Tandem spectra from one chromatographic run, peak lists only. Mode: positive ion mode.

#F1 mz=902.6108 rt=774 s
109.0993 3 / 149.1300 4 / 157.0911 3 / 161.1313 4 / 215.1763 3 / 265.1482 5 / 277.2167 5 / 293.1737 4 / 321.2614 4 / 322.2575 6 / 331.1831 4 / 339.2679 19 / 340.2682 7 / 357.2819 8 / 358.2744 6 / 396.2177 4 / 462.2014 3 / 490.2964 3 / 492.3087 100 / 493.3152 34 / 494.3188 5 / 885.6185 3

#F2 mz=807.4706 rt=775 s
125.0011 2 / 166.0946 2 / 180.1021 13 / 184.0722 100 / 185.0772 4 / 186.0797 2 / 195.0963 2 / 285.1204 3 / 297.1219 2 / 301.1552 16 / 302.1582 5 / 390.3300 2 / 438.3522 2 / 462.2093 4 / 465.3012 2 / 489.2998 2 / 501.3013 2 / 584.2633 3 / 666.3995 3 / 667.4017 2 / 789.4478 3 / 805.5643 2

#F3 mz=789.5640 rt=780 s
137.0989 1 / 184.0727 16 / 185.0746 3 / 197.0775 1 / 209.1117 1 / 295.1548 1 / 381.1895 1 / 382.1959 1 / 397.2675 6 / 398.2701 1 / 403.2867 1 / 409.3246 1 / 410.3327 1 / 415.2441 1 / 415.2812 4 / 416.2853 2 / 502.2924 1 / 771.5467 3 / 772.5511 2 / 786.5861 2 / 787.5466 5 / 789.5612 100

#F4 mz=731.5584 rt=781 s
109.1035 5 / 147.1198 5 / 175.1071 7 / 181.1257 4 / 183.1141 5 / 184.0722 73 / 185.0713 7 / 209.1462 5 / 212.0882 4 / 215.1844 8 / 221.1572 10 / 229.1997 5 / 243.2080 5 / 245.1725 5 / 255.1252 5 / 261.1903 7 / 339.2715 7 / 355.2661 6 / 357.2793 100 / 358.2812 19 / 432.2220 5 / 729.4943 6

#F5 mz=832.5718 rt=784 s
165.0923 5 / 184.0721 16 / 262.2529 29 / 263.2503 8 / 280.2610 21 / 281.2636 13 / 283.1026 7 / 313.2744 100 / 314.2774 25 / 315.2773 5 / 345.1637 5 / 360.2284 20 / 361.2293 7 / 362.3123 5 / 404.3326 6 / 405.3209 7 / 422.3261 21 / 423.3213 9 / 434.2633 5 / 654.4857 11 / 672.4944 36 / 673.5079 10

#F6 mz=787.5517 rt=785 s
125.0008 2 / 151.0746 2 / 184.0730 100 / 185.0750 12 / 186.0758 1 / 209.0811 1 / 311.2575 1 / 313.2693 1 / 379.1741 1 / 395.2520 11 / 396.2574 1 / 409.2446 1 / 524.4954 1 / 784.5944 2 / 785.5794 3 / 787.5486 69

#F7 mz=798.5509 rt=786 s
109.0981 3 / 124.0841 3 / 184.0729 16 / 235.2051 2 / 252.2684 3 / 264.2635 3 / 264.2856 3 / 270.2808 2 / 292.2640 2 / 306.2768 4 / 312.2865 11 / 326.3068 3 / 386.3098 3 / 439.2251 3 / 520.5040 5 / 521.5059 3 / 534.2540 3 / 538.4512 5 / 538.5176 100 / 539.5228 39 / 540.5330 11 / 795.5074 3

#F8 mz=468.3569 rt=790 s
138.9952 5 / 151.1517 6 / 160.0757 64 / 161.0936 6 / 163.0666 6 / 177.1003 6 / 186.0641 35 / 193.1171 5 / 305.2822 33 / 367.2456 6 / 399.7987 7 / 468.3538 100

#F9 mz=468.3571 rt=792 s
97.0317 2 / 160.0747 2 / 165.0916 3 / 186.0652 28 / 187.0658 2 / 211.0941 2 / 223.0909 2 / 270.0279 2 / 303.0853 2 / 305.2809 20 / 306.2852 4 / 308.1892 2 / 311.1826 2 / 468.3590 100

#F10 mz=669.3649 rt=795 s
95.0867 2 / 161.1323 2 / 177.0884 2 / 224.2328 2 / 286.0269 23 / 287.0325 3 / 288.0248 4 / 306.2798 100 / 307.2826 16 / 318.0539 15 / 320.0486 5 / 346.0849 6 / 347.0815 2 / 348.0836 3 / 357.1751 2 / 364.0926 13 / 365.0913 2 / 366.0942 2 / 496.4727 5 / 497.4792 2 / 622.0273 4 / 669.3657 11

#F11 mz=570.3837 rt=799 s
161.1370 6 / 175.1478 4 / 182.0484 100 / 183.0521 4 / 184.0386 6 / 194.0493 29 / 196.0619 25 / 210.0861 4 / 221.2008 4 / 250.1136 39 / 251.1171 7 / 302.0685 12 / 405.3439 5 / 502.3182 26 / 503.3202 15 / 514.3159 28 / 515.3249 9 / 553.4032 4 / 567.2669 6 / 568.4315 8 / 568.5643 4 / 570.3813 26

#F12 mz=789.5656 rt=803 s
124.0837 2 / 136.1155 3 / 137.0497 3 / 148.0034 3 / 179.0715 2 / 184.0730 100 / 185.0761 8 / 186.0857 3 / 189.1663 3 / 243.0539 3 / 353.1589 3 / 375.1645 3 / 397.2696 6 / 413.2590 5 / 414.2614 2 / 787.5428 48 / 789.5675 39

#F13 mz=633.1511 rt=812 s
207.0998 3 / 209.0278 4 / 223.0650 10 / 224.0636 6 / 225.0583 10 / 226.0441 4 / 227.0422 7 / 283.0495 4 / 285.0096 6 / 286.0038 3 / 287.0028 5 / 300.0583 7 / 301.0576 5 / 302.0655 4 / 355.0697 5 / 356.0683 10 / 357.0681 11 / 358.0697 3 / 361.0280 5 / 631.4445 4 / 631.4833 4 / 633.1468 100

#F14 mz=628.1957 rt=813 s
167.0546 9 / 207.0287 8 / 223.0638 53 / 224.0643 16 / 225.0442 50 / 226.0408 6 / 266.9969 9 / 281.0490 15 / 285.0107 45 / 286.0130 11 / 297.0797 6 / 299.0624 52 / 300.0593 16 / 301.0612 11 / 341.0172 9 / 355.0701 100 / 356.0693 44 / 357.0697 16 / 359.0277 29 / 360.0309 7 / 371.1006 15 / 373.0865 9

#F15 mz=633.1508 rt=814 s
223.0622 8 / 224.0662 2 / 225.0551 8 / 226.0453 4 / 227.0386 4 / 266.9986 4 / 285.0126 6 / 286.0093 6 / 287.0072 8 / 299.0629 5 / 300.0664 4 / 301.0577 9 / 303.0530 2 / 342.0139 2 / 343.0169 2 / 355.0656 5 / 356.0646 6 / 357.0699 14 / 358.0665 6 / 360.0246 2 / 361.0244 3 / 633.1508 100

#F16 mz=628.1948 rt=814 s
167.0530 9 / 207.0300 8 / 223.0627 61 / 224.0633 11 / 225.0430 34 / 226.0429 7 / 266.9988 16 / 281.0490 15 / 285.0098 61 / 286.0096 14 / 297.0839 7 / 299.0612 57 / 300.0617 16 / 301.0598 8 / 341.0163 8 / 355.0698 100 / 356.0717 40 / 357.0686 21 / 359.0292 29 / 360.0278 8 / 371.0990 12 / 429.0906 6

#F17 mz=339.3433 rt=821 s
109.1049 12 / 121.1022 30 / 172.0077 13 / 190.1660 8 / 203.8801 9 / 209.0742 9 / 256.2686 15 / 282.2404 9 / 282.2804 100 / 283.2838 29 / 337.1768 10

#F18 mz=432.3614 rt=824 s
95.0857 3 / 121.0654 3 / 135.0802 6 / 137.0607 3 / 150.0650 4 / 151.0746 21 / 152.0826 16 / 164.0836 22 / 165.0908 3 / 166.0921 3 / 176.0836 7 / 177.0947 6 / 178.1008 3 / 184.0661 2 / 189.0903 12 / 190.0974 3 / 191.1061 100 / 192.1094 9 / 203.1009 3 / 205.1219 4 / 206.1252 3 / 432.3653 2

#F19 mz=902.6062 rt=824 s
107.0885 2 / 163.1474 2 / 215.1732 4 / 236.0928 2 / 321.2555 3 / 325.0051 5 / 339.2692 18 / 340.2728 4 / 357.2789 16 / 382.1963 2 / 492.2491 5 / 492.3093 100 / 493.3130 26 / 494.3163 7 / 510.3191 6 / 848.5788 3 / 849.5668 3 / 849.6152 3 / 866.5974 2 / 867.5817 2 / 884.5914 5 / 885.5962 3

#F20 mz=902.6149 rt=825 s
201.1620 2 / 215.1776 2 / 236.0940 2 / 297.2589 1 / 321.2562 3 / 339.2682 13 / 340.2691 3 / 357.2783 9 / 358.2810 2 / 490.2942 2 / 492.3104 100 / 493.3126 30 / 494.3188 4 / 510.3237 4 / 511.3257 1 / 848.5820 3 / 849.5895 2 / 866.5923 3 / 867.6047 2 / 868.5888 1 / 884.6017 3 / 902.6187 2

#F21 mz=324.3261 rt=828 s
115.9641 5 / 162.9903 4 / 228.8860 4 / 238.8847 4 / 243.8738 7 / 324.3264 100

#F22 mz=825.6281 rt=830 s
91.0521 3 / 135.1078 2 / 145.1006 4 / 149.1334 3 / 160.1229 2 / 184.0745 3 / 187.1467 2 / 215.1839 3 / 253.1930 3 / 255.2108 3 / 261.1872 4 / 288.2113 2 / 321.2481 2 / 339.2672 3 / 357.2779 18 / 358.2810 4 / 380.3120 2 / 397.3096 100 / 398.3113 22 / 399.3187 7 / 753.5735 3 / 790.5386 2

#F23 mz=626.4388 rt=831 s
223.0656 2 / 328.1194 3 / 393.9687 4 / 416.9781 2 / 455.9792 2 / 456.9876 2 / 469.4098 2 / 477.0001 2 / 477.9926 3 / 478.9949 4 / 540.0029 4 / 541.0095 12 / 542.0163 3 / 559.0247 5 / 594.4062 2 / 608.4319 13 / 609.4364 4 / 622.0254 3 / 623.0327 100 / 624.0314 38 / 624.6263 2 / 626.4478 4

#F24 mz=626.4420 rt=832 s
245.9379 2 / 289.9446 3 / 328.1175 2 / 353.9554 3 / 393.9651 2 / 415.9753 2 / 455.9879 3 / 456.9921 4 / 476.9953 4 / 478.9884 4 / 479.9901 3 / 540.0056 6 / 541.0134 9 / 542.0173 6 / 559.0242 4 / 560.0162 3 / 608.4324 10 / 609.4279 3 / 622.0373 4 / 623.0306 100 / 624.0347 43 / 626.4399 6

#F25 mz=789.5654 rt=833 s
125.0002 1 / 177.1152 1 / 184.0334 1 / 184.0729 43 / 185.0743 4 / 186.0756 1 / 193.0793 1 / 229.1985 2 / 251.1241 1 / 357.2801 1 / 358.2794 2 / 359.2843 2 / 397.2707 5 / 398.2709 1 / 413.2050 1 / 415.2231 1 / 415.2829 8 / 416.2809 3 / 445.2034 1 / 786.5889 2 / 787.5759 1 / 789.5634 100

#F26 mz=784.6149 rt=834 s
125.0010 2 / 184.0727 100 / 185.0762 6 / 247.1643 1 / 275.1948 1 / 339.2639 3 / 357.2777 46 / 358.2818 11 / 359.2916 2 / 376.2845 1 / 713.5497 1 / 731.5503 1 / 782.5783 1

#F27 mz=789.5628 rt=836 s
184.0733 12 / 185.0745 2 / 357.2791 1 / 358.2805 1 / 397.2711 3 / 398.2666 1 / 415.2804 4 / 416.2791 1 / 789.5639 100

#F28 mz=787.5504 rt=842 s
86.0946 2 / 147.1162 1 / 184.0733 100 / 185.0784 7 / 237.1078 1 / 357.2846 2 / 413.2650 1 / 488.2357 2 / 784.1487 1 / 784.5917 2 / 785.5006 1 / 785.5718 2 / 787.5464 16

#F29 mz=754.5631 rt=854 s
86.0836 1 / 101.0633 1 / 164.1093 1 / 181.0485 2 / 184.0721 100 / 185.0779 1 / 191.1036 1 / 267.1250 1 / 299.2118 1 / 299.2532 1 / 325.1704 1 / 337.2045 1 / 390.1947 1 / 454.2957 2 / 486.3551 1 / 736.5720 2 / 754.5605 24

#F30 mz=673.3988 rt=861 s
147.1136 4 / 184.0749 15 / 235.1732 3 / 260.0518 4 / 261.2213 3 / 277.2191 3 / 288.0546 3 / 308.2935 100 / 309.2351 3 / 309.2952 20 / 316.0668 4 / 334.0855 14 / 357.2748 3 / 358.2845 3 / 366.1740 3 / 399.1358 3 / 487.1213 3 / 641.3739 10 / 642.3691 5 / 643.3755 3 / 670.4842 3 / 671.4830 3

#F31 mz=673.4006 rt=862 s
105.0695 3 / 147.1171 3 / 184.0722 6 / 195.0036 5 / 201.1680 5 / 208.0632 5 / 223.1581 3 / 288.0401 4 / 308.2931 100 / 309.2978 19 / 310.3017 4 / 316.0720 7 / 317.0788 4 / 334.0823 9 / 336.0802 4 / 357.2776 10 / 375.2595 4 / 641.3531 5 / 643.3715 8 / 644.3763 4 / 671.4802 6 / 673.4010 3

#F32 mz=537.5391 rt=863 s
102.0927 3 / 181.0855 3 / 183.0400 3 / 187.1063 3 / 197.0724 3 / 237.1039 2 / 256.2633 12 / 281.2920 9 / 282.2787 100 / 283.2810 15 / 284.2928 6 / 297.0535 3 / 299.3023 14 / 300.3035 9 / 311.2899 19 / 321.2640 3 / 368.1114 3 / 401.0059 3 / 495.2623 3 / 535.2753 9 / 537.5372 3

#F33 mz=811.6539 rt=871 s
184.0723 100 / 185.0725 8 / 199.1459 3 / 209.0742 4 / 229.2046 3 / 283.2602 3 / 301.2466 3 / 308.2953 4 / 357.2786 18 / 358.2795 6 / 359.1757 3 / 365.3214 5 / 383.3331 17 / 384.3459 6 / 385.3370 4 / 401.3389 11 / 402.3388 3 / 535.5215 3 / 552.5305 47 / 553.5391 10 / 554.5385 3 / 809.5821 5

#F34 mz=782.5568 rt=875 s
124.9980 2 / 126.0210 8 / 146.9800 6 / 147.1168 2 / 184.0727 100 / 185.0758 5 / 208.0656 4 / 215.1780 5 / 229.1583 4 / 274.1037 2 / 316.1599 2 / 321.2547 5 / 339.2661 10 / 357.2738 3 / 382.1997 2 / 464.2823 44 / 465.2859 13 / 466.2841 4 / 597.4896 3 / 598.4856 2 / 721.4800 3 / 780.5511 3

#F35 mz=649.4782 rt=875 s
177.0899 8 / 179.1057 5 / 182.8945 4 / 215.1807 7 / 237.1598 4 / 321.1921 5 / 334.2379 5 / 357.2720 8 / 407.2300 5 / 421.2659 26 / 480.4750 11 / 483.3654 5 / 505.3261 4 / 537.2773 6 / 552.5134 4 / 562.4426 15 / 631.4494 6 / 647.3997 7 / 647.4551 10 / 647.4943 8 / 649.4752 100

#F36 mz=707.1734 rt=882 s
142.9342 6 / 223.0677 14 / 224.0647 10 / 287.0088 10 / 299.0541 10 / 301.0644 8 / 355.0662 15 / 356.0708 18 / 357.0633 19 / 358.0656 9 / 359.0294 8 / 361.0286 10 / 362.0245 9 / 431.0833 5 / 495.2641 19 / 534.5214 11 / 535.5168 5 / 566.5478 8 / 597.4783 8 / 648.4261 7 / 705.5211 6 / 707.1669 100

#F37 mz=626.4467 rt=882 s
125.9937 3 / 292.2258 5 / 331.9536 3 / 340.3534 3 / 356.2214 4 / 374.2337 5 / 393.9803 4 / 394.9739 3 / 415.9763 3 / 456.9967 3 / 476.9899 3 / 477.9853 4 / 540.0059 3 / 541.0073 14 / 542.0123 6 / 559.0220 3 / 560.0187 3 / 622.0248 4 / 623.0321 100 / 624.0358 43 / 624.6287 4 / 626.4412 3

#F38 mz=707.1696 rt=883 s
223.0613 5 / 224.0619 3 / 225.0475 4 / 227.0422 2 / 285.0083 5 / 286.0126 3 / 287.0063 3 / 299.0631 8 / 300.0625 5 / 301.0601 7 / 343.0186 2 / 355.0674 8 / 356.0687 8 / 357.0661 15 / 358.0698 5 / 359.0265 4 / 360.0287 5 / 361.0271 9 / 372.1013 2 / 373.1007 5 / 431.0909 4 / 707.1691 100

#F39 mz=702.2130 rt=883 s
167.0567 10 / 223.0638 48 / 224.0651 10 / 225.0449 25 / 226.0438 7 / 281.0504 16 / 285.0092 42 / 286.0094 12 / 297.0827 11 / 299.0603 54 / 300.0621 15 / 301.0582 10 / 341.0190 12 / 355.0699 100 / 356.0697 34 / 357.0669 16 / 359.0269 55 / 360.0260 12 / 361.0278 8 / 371.0995 16 / 429.0889 16 / 430.0879 10

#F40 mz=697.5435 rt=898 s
163.0814 3 / 163.1430 4 / 197.0796 4 / 201.1670 3 / 225.1554 4 / 321.2403 14 / 322.1550 3 / 323.2539 35 / 324.2530 6 / 340.2737 3 / 341.2732 4 / 348.3659 3 / 397.2694 28 / 398.2774 8 / 401.2708 4 / 414.3082 5 / 415.2395 7 / 436.1716 4 / 583.3280 4 / 694.5152 3 / 695.5234 54 / 697.5390 100

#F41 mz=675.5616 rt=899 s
135.1155 5 / 149.1297 6 / 161.1324 5 / 193.1229 7 / 195.1370 5 / 201.1606 5 / 203.1793 5 / 215.1764 13 / 221.1526 9 / 229.1953 7 / 247.1692 10 / 261.1831 6 / 275.1998 6 / 283.2630 7 / 309.2574 11 / 321.2578 8 / 337.2510 7 / 339.2693 7 / 355.2601 13 / 357.2778 100 / 358.2793 25 / 359.2861 5

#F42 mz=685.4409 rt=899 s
123.0394 3 / 131.0693 4 / 133.0882 5 / 152.0830 4 / 163.1517 5 / 183.0617 4 / 195.0029 4 / 237.2231 5 / 273.1842 6 / 311.2582 4 / 339.2661 4 / 357.2821 5 / 369.2594 4 / 381.2609 5 / 405.1758 4 / 413.2351 7 / 510.4999 3 / 573.4396 5 / 575.5052 8 / 655.4654 21 / 656.4587 4 / 685.4378 100

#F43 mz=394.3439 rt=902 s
109.1003 5 / 134.0917 16 / 203.0275 7 / 249.1033 5 / 322.2624 7 / 323.2561 7 / 394.3445 100

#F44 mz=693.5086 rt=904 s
123.0418 4 / 177.0921 4 / 213.1751 5 / 239.0930 5 / 263.2295 4 / 319.2212 6 / 321.2394 20 / 323.2469 4 / 335.1895 4 / 337.2391 5 / 395.2534 5 / 458.9809 5 / 522.4872 6 / 527.2532 4 / 633.4943 4 / 647.4211 5 / 690.5314 5 / 691.4968 7 / 693.5005 100

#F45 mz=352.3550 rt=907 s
86.0925 5 / 107.0806 6 / 293.1284 9 / 352.3576 100

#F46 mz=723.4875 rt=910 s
383.1374 1 / 439.2010 3 / 495.1889 1 / 495.2641 16 / 496.2696 5 / 497.2703 1 / 551.3268 17 / 552.3320 6 / 553.3319 2 / 607.3935 10 / 608.3947 7 / 609.4009 1 / 663.4485 9 / 664.4619 3 / 685.3013 2 / 685.4358 100 / 686.4370 21

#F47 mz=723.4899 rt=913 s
383.1398 1 / 439.2037 4 / 440.2079 1 / 495.2650 20 / 496.2670 6 / 497.2712 1 / 551.3276 22 / 552.3305 8 / 553.3370 1 / 607.3894 15 / 608.3964 6 / 609.3976 1 / 663.4557 8 / 664.4554 3 / 685.4344 100 / 686.4381 20

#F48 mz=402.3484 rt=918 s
108.0563 6 / 115.9648 10 / 136.0518 28 / 137.0590 100 / 138.0664 31 / 139.0704 7 / 147.1149 11 / 149.0902 9 / 150.0674 16 / 163.0751 8 / 177.0914 94 / 178.0948 11 / 191.1062 11 / 191.1422 19 / 262.0506 20 / 264.0380 11 / 271.1067 19 / 278.0815 18 / 279.0800 7 / 280.0801 8 / 353.6782 6 / 402.3499 27

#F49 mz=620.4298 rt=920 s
125.9916 4 / 269.9374 5 / 287.9472 3 / 289.9428 5 / 291.9379 5 / 331.9549 10 / 351.9598 6 / 353.9554 4 / 373.9610 4 / 391.9750 3 / 393.9706 18 / 395.9635 3 / 413.9770 15 / 415.9727 15 / 455.9887 19 / 457.9832 5 / 475.9926 20 / 477.9901 37 / 540.0057 100 / 541.0095 9 / 558.0165 34 / 620.4282 3

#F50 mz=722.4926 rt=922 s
383.1358 2 / 439.2009 13 / 440.2057 3 / 495.2654 51 / 496.2703 16 / 497.2751 2 / 551.3273 53 / 552.3307 20 / 553.3324 3 / 607.3903 42 / 608.3937 15 / 609.3931 4 / 663.4529 20 / 664.4588 11 / 665.4581 2 / 685.2831 1 / 685.4354 100 / 686.4395 2 / 719.5133 2 / 720.5308 2

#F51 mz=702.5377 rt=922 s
125.0090 3 / 233.1714 1 / 265.1084 2 / 299.2303 2 / 323.2546 4 / 324.2680 3 / 337.2801 2 / 355.0719 1 / 401.1480 2 / 401.2648 100 / 402.2696 23 / 403.2769 2 / 457.2642 2 / 495.2616 2 / 551.3300 2 / 599.4952 3 / 698.5432 2 / 699.5029 3 / 699.5518 4 / 700.5223 2 / 700.5583 3 / 702.5349 34

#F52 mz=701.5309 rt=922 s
109.0988 2 / 125.0182 2 / 135.1160 1 / 149.1366 1 / 161.1278 1 / 299.2376 2 / 323.2538 7 / 324.2556 1 / 401.1665 1 / 401.2654 100 / 402.2684 22 / 403.2727 3 / 495.2654 2 / 496.2643 2 / 551.3302 2 / 599.4985 3 / 623.5028 2 / 669.4766 1 / 671.3859 1 / 698.5399 11 / 699.5452 7 / 701.5330 71

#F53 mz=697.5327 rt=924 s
83.0863 5 / 95.0877 5 / 125.0216 5 / 135.0792 5 / 157.1220 6 / 161.1305 5 / 176.0421 5 / 193.0542 5 / 209.0812 6 / 217.1927 5 / 301.2416 8 / 319.2671 5 / 323.2580 16 / 391.1570 6 / 397.2679 11 / 401.2671 31 / 415.2394 8 / 551.3296 8 / 573.4781 5 / 641.4998 7 / 695.4570 6 / 697.5354 100

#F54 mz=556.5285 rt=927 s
226.2569 7 / 240.2716 11 / 252.2666 31 / 253.2711 12 / 254.2490 7 / 266.2819 19 / 267.2878 9 / 268.2606 11 / 270.2784 100 / 271.2847 16 / 272.2785 8 / 284.2917 33 / 288.2891 12 / 296.2564 7 / 312.2899 9 / 323.1446 5 / 502.5041 8 / 520.5114 15 / 521.4907 9 / 538.5188 78 / 539.5297 24 / 540.5435 8

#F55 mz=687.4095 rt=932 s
685.4352 100

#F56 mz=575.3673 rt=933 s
97.1008 8 / 109.0987 7 / 110.1037 4 / 124.0053 23 / 209.0534 74 / 210.0629 7 / 242.2459 5 / 252.2628 5 / 334.2404 61 / 335.2434 9 / 336.2469 4 / 352.2513 27 / 353.2582 6 / 475.2881 5 / 475.3503 100 / 476.2953 4 / 476.3560 35 / 477.3507 5 / 558.4492 10 / 573.4405 8 / 575.3633 10

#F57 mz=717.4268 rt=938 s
214.1367 6 / 228.1468 13 / 341.2666 6 / 402.2868 18 / 414.2999 14 / 415.3013 6 / 416.3020 13 / 417.3124 14 / 441.2142 7 / 497.2759 27 / 498.2868 7 / 514.2491 7 / 669.4032 100 / 670.4068 73 / 671.4088 24 / 687.4089 13 / 688.4107 8 / 702.4012 100 / 703.4002 44 / 704.4079 13 / 715.5425 9 / 717.4308 22

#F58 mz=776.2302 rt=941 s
167.0560 13 / 223.0621 34 / 225.0424 14 / 267.0013 8 / 281.0494 13 / 285.0101 32 / 299.0615 54 / 300.0630 11 / 301.0602 9 / 341.0163 10 / 355.0679 100 / 356.0739 32 / 357.0674 13 / 359.0263 41 / 360.0260 13 / 361.0280 6 / 371.1017 31 / 372.0988 10 / 373.0872 7 / 415.0384 6 / 429.0856 22 / 430.0871 11

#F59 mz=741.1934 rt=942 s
149.0461 23 / 167.0549 31 / 221.0819 16 / 225.0439 18 / 239.0924 35 / 281.0488 19 / 282.0547 14 / 299.0616 100 / 300.0596 24 / 301.0632 14 / 344.9784 20 / 355.0740 16 / 359.0303 46 / 360.0307 15 / 415.0399 19 / 535.2953 18 / 583.3096 13 / 591.3518 21 / 639.3737 11 / 647.4163 16 / 648.4330 16 / 739.5488 42

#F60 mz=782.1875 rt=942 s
184.0743 13 / 223.0630 4 / 225.0581 7 / 227.0421 4 / 285.0118 6 / 287.0029 6 / 299.0617 10 / 300.0639 9 / 301.0567 7 / 355.0696 11 / 356.0707 11 / 357.0652 18 / 358.0657 11 / 359.0350 4 / 359.0637 7 / 360.0313 6 / 361.0257 7 / 372.0976 4 / 373.1005 6 / 374.0984 3 / 432.0877 3 / 782.1854 100

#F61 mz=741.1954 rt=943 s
149.0460 21 / 167.0553 31 / 225.0409 24 / 239.0931 34 / 281.0523 33 / 285.0085 17 / 299.0616 100 / 300.0631 29 / 301.0637 12 / 341.0157 14 / 344.9795 15 / 355.0683 14 / 359.0318 34 / 361.0281 10 / 415.0395 23 / 461.2846 27 / 462.2913 11 / 535.2995 11 / 583.3196 10 / 639.3836 15 / 647.4186 14 / 739.5466 59

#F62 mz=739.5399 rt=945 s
167.0569 16 / 225.0378 11 / 239.0946 9 / 281.0511 15 / 299.0598 23 / 344.9801 7 / 359.0262 15 / 429.0886 10 / 454.2804 14 / 461.2898 32 / 462.2904 8 / 535.2841 7 / 583.3217 14 / 584.3113 7 / 591.3557 13 / 637.5087 9 / 647.4122 14 / 648.4246 9 / 685.4487 7 / 736.5598 9 / 737.5594 9 / 739.5470 100

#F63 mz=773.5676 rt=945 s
167.0536 6 / 177.1087 4 / 223.0610 13 / 266.9957 9 / 281.0499 10 / 285.0079 14 / 286.0097 6 / 297.0830 5 / 299.0591 18 / 355.0698 46 / 356.0739 9 / 357.2807 5 / 358.2817 5 / 359.0328 10 / 360.0259 4 / 371.1056 7 / 373.0804 5 / 415.2874 16 / 429.0872 8 / 672.3912 4 / 703.4105 5 / 773.5692 100

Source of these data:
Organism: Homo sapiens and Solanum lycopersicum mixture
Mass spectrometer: maXis
Preparation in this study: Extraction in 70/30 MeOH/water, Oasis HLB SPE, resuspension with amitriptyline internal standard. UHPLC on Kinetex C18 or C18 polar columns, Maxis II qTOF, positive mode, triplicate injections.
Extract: 70/30 methanol/water, SPE Oasis HLB
Material: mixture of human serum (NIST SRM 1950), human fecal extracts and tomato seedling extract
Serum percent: 0
Project: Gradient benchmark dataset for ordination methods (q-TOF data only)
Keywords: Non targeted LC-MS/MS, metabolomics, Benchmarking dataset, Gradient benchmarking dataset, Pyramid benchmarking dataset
